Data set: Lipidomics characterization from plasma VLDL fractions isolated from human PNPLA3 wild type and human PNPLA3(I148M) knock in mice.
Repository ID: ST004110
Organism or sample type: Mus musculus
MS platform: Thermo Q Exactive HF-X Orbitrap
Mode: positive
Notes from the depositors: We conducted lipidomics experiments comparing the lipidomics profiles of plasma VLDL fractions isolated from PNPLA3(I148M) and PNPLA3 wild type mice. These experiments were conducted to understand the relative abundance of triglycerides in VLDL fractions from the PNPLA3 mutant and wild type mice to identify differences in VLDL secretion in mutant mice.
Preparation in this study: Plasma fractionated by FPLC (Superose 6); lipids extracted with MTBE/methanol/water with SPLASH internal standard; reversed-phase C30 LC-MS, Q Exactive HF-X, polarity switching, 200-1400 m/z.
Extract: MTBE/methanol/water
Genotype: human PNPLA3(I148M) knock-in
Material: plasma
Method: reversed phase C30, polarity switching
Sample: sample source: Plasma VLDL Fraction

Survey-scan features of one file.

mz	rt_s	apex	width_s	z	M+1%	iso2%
701.4099	780	2.8e5	22	1	45	-
708.5109	780	2.6e5	18	1	67	-
819.5537	780	2.0e5	20	1	83	-
777.5516	780	1.5e5	18	-	-	-
512.3010	780	1.1e5	13	-	-	-
295.2127	781	1.3e5	32	-	-	-
240.1529	781	1.2e5	41	-	-	-
535.5020	781	9.4e4	9	-	-	-
736.5070	782	3.8e5	20	-	-	-
341.2661	782	2.3e5	49	-	-	-
202.1381	782	1.8e5	275	-	-	-
279.1575	782	1.4e5	45	-	-	-
452.3579	782	1.1e5	11	-	-	-
263.1863	782	1.1e5	5	-	-	-
687.4424	782	2.9e5	22	-	-	-
802.4976	782	2.6e5	20	-	-	-
207.0853	782	1.6e5	11	-	-	-
683.4900	782	1.4e5	14	-	-	-
381.3403	782	1.1e5	5	-	-	-
209.1648	783	1.2e5	14	-	-	-
228.1167	784	1.3e5	44	-	-	-
250.1293	784	1.0e5	7	-	-	-
216.1593	784	9.1e4	4	-	-	-
341.1567	785	9.5e4	6	-	-	-
429.3187	786	1.5e5	44	-	-	-
205.0747	786	1.0e5	7	-	-	-
213.0870	787	2.8e5	715	-	-	-
277.0691	787	2.6e5	11	-	-	-
226.0120	787	2.1e5	43	-	-	-
369.2976	787	2.1e5	49	-	-	-
295.1877	787	2.0e5	258	-	-	-
638.6069	787	2.0e5	4	-	-	-
385.2920	787	1.8e5	11	-	-	-
313.1981	787	1.8e5	21	-	-	-
255.2178	787	1.7e5	281	-	-	-
248.1352	787	1.6e5	26	-	-	-
333.2396	787	1.5e5	47	-	-	-
335.2552	787	1.4e5	16	-	-	-
629.5028	787	1.4e5	35	-	-	-
201.1232	787	1.4e5	11	-	-	-
268.1020	787	1.2e5	29	-	-	-
235.1914	787	1.1e5	33	-	-	-
249.1461	787	1.1e5	6	-	-	-
311.2556	787	1.1e5	8	-	-	-
721.5079	788	3.7e5	8	-	-	-
776.5462	788	3.6e5	17	-	-	-
726.6116	788	2.3e5	18	-	-	-
267.2177	788	2.2e5	18	-	-	-
204.1594	788	1.6e5	54	-	-	-
393.3329	788	1.6e5	7	-	-	-
533.5407	788	1.5e5	69	-	-	-
231.1349	788	1.3e5	18	-	-	-
240.1807	788	1.2e5	17	-	-	-
277.2384	789	2.3e5	249	-	-	-
770.6900	789	2.0e5	8	-	-	-
214.0498	789	1.5e5	45	-	-	-
546.2856	789	1.4e5	12	-	-	-
838.5930	789	3.6e5	5	-	-	-
1021.8508	789	2.0e5	9	-	-	-
311.1824	789	2.0e5	4	-	-	-
665.5984	789	2.0e5	17	-	-	-
309.2032	789	1.8e5	28	-	-	-
740.5760	789	1.7e5	16	-	-	-
275.2774	789	1.2e5	42	-	-	-
753.9907	790	3.5e5	5	-	-	-
797.6498	790	2.9e5	8	-	-	-
254.1244	790	2.7e5	6	-	-	-
785.6863	790	2.7e5	9	-	-	-
733.5065	790	2.6e5	27	-	-	-
242.0347	790	2.2e5	24	-	-	-
226.1297	790	2.1e5	15	-	-	-
679.6358	790	1.7e5	14	-	-	-
454.3131	790	1.7e5	8	-	-	-
293.1720	790	1.6e5	126	-	-	-
844.5855	791	2.9e5	8	-	-	-
911.5715	791	2.8e5	11	-	-	-
1022.8548	791	2.1e5	10	-	-	-
1141.4066	791	2.1e5	6	-	-	-
235.1551	791	1.9e5	197	-	-	-
381.1492	791	1.7e5	24	-	-	-
265.2386	791	1.7e5	292	-	-	-
255.1449	791	1.5e5	29	-	-	-
265.0906	791	1.5e5	21	-	-	-
562.5394	791	1.3e5	10	-	-	-
224.9068	792	3.8e5	13	-	-	-
301.4883	792	2.0e5	8	-	-	-
838.6811	792	1.9e5	6	-	-	-
494.4765	792	1.7e5	9	-	-	-
338.2175	792	1.3e5	11	-	-	-
761.6885	793	2.0e5	8	-	-	-
745.6927	793	2.0e5	18	-	-	-
753.4638	794	2.8e5	11	-	-	-
791.6902	794	1.9e5	13	-	-	-
302.3052	794	1.5e5	69	-	-	-
753.2384	795	3.2e5	5	-	-	-
743.6765	795	3.0e5	14	-	-	-
725.6884	795	2.9e5	13	-	-	-
223.0698	795	2.8e5	16	-	-	-
396.2836	795	2.5e5	11	-	-	-
709.6912	795	2.2e5	4	-	-	-
225.0652	795	1.9e5	18	-	-	-
859.7596	795	1.8e5	14	-	-	-
637.6249	795	1.7e5	51	-	-	-
393.3325	795	1.5e5	5	-	-	-
256.1905	795	1.4e5	3	-	-	-
497.4245	795	1.7e5	257	-	-	-
282.1173	795	1.1e5	11	-	-	-
786.6832	796	3.1e5	10	-	-	-
341.1932	796	2.1e5	75	-	-	-
384.3471	796	2.0e5	21	-	-	-
719.6498	796	1.7e5	46	-	-	-
212.1757	796	1.5e5	12	-	-	-
365.1923	796	1.2e5	8	-	-	-
256.0868	796	1.2e5	35	-	-	-
759.6719	797	3.4e5	15	-	-	-
760.6672	797	3.2e5	22	-	-	-
744.6740	797	2.3e5	20	-	-	-
240.1704	797	1.7e5	38	-	-	-
226.0118	797	1.6e5	6	-	-	-
339.2139	797	1.5e5	290	-	-	-
339.0511	797	1.3e5	13	-	-	-
735.6378	798	2.1e5	11	-	-	-
659.6041	798	1.9e5	27	-	-	-
353.2293	798	1.3e5	5	-	-	-
307.1878	798	1.2e5	12	-	-	-
293.1970	798	1.0e5	7	-	-	-
713.6554	799	2.1e5	15	1	64	-
736.6423	799	1.7e5	10	-	-	-
238.1660	799	1.5e5	67	-	-	-
337.1602	799	1.1e5	16	-	-	-
220.9345	800	1.6e5	58	-	-	-
390.2976	800	1.0e5	13	-	-	-
302.2336	800	1.0e5	23	-	-	-
244.1404	801	1.6e5	153	-	-	-
335.2550	801	1.4e5	11	-	-	-
228.1168	801	1.3e5	133	-	-	-
295.2127	801	1.1e5	9	-	-	-
703.5402	802	1.6e5	174	-	-	-
216.1456	802	1.5e5	25	-	-	-
258.1559	802	1.5e5	7	-	-	-
281.1721	802	1.4e5	76	-	-	-
214.1801	802	1.3e5	59	-	-	-
241.0696	802	1.2e5	65	-	-	-
246.2427	803	1.4e5	91	-	-	-
645.4981	803	1.4e5	12	-	-	-
213.0869	803	2.6e5	311	-	-	-
536.6134	803	1.7e5	7	-	-	-
1073.3077	803	1.6e5	4	-	-	-
228.1456	803	1.1e5	18	-	-	-
311.2557	803	1.0e5	16	-	-	-
1075.3060	803	9.7e4	3	-	-	-
274.2014	804	1.5e5	257	-	-	-
226.0991	804	1.3e5	69	-	-	-
381.3402	804	1.2e5	13	-	-	-
595.5234	804	1.1e5	12	-	-	-
335.2189	804	1.1e5	6	-	-	-
432.2378	804	1.0e5	11	-	-	-
309.1671	804	9.8e4	10	-	-	-
344.0468	804	9.1e4	5	-	-	-
408.3321	805	1.4e5	158	-	-	-
668.6183	806	2.3e5	19	-	-	-
429.3188	806	1.3e5	41	-	-	-
338.2174	806	1.2e5	23	-	-	-
340.3320	807	9.6e4	5	-	-	-
716.5523	808	1.8e5	230	-	-	-
665.5995	808	1.2e5	12	-	-	-
277.2019	808	1.1e5	22	-	-	-
321.2034	808	9.8e4	7	-	-	-
263.1865	808	9.3e4	10	-	-	-
321.2641	808	9.0e4	8	-	-	-
309.1305	809	1.3e5	118	-	-	-
333.2397	809	1.2e5	23	-	-	-
295.2242	810	1.4e5	71	-	-	-
267.1929	810	1.4e5	58	-	-	-
318.3001	810	1.2e5	20	-	-	-
747.5662	810	1.1e5	10	-	-	-
494.4762	811	1.3e5	59	-	-	-
220.9345	811	1.1e5	6	-	-	-
710.5606	812	2.6e5	6	-	-	-
733.5488	812	2.5e5	9	1	40	-
409.2548	812	1.0e5	5	-	-	-
246.1203	812	9.7e4	12	-	-	-
211.1440	812	9.1e4	5	-	-	-
328.2844	812	9.0e4	6	-	-	-
393.3345	813	1.1e5	69	-	-	-
466.4056	813	1.0e5	6	-	-	-
263.1494	813	1.0e5	11	-	-	-
568.5669	813	9.7e4	15	-	-	-
279.1575	814	1.3e5	63	-	-	-
222.1348	814	1.2e5	61	-	-	-
227.2117	814	1.1e5	17	-	-	-
235.1914	814	1.1e5	20	-	-	-
248.0453	814	1.1e5	6	-	-	-
541.4509	815	1.8e5	123	-	-	-
295.2128	815	1.2e5	29	-	-	-
265.0907	815	1.2e5	49	-	-	-
781.6386	816	2.0e5	11	-	-	-
364.3052	816	1.4e5	24	-	-	-
323.2189	816	1.3e5	75	-	-	-
258.1561	816	1.2e5	42	-	-	-
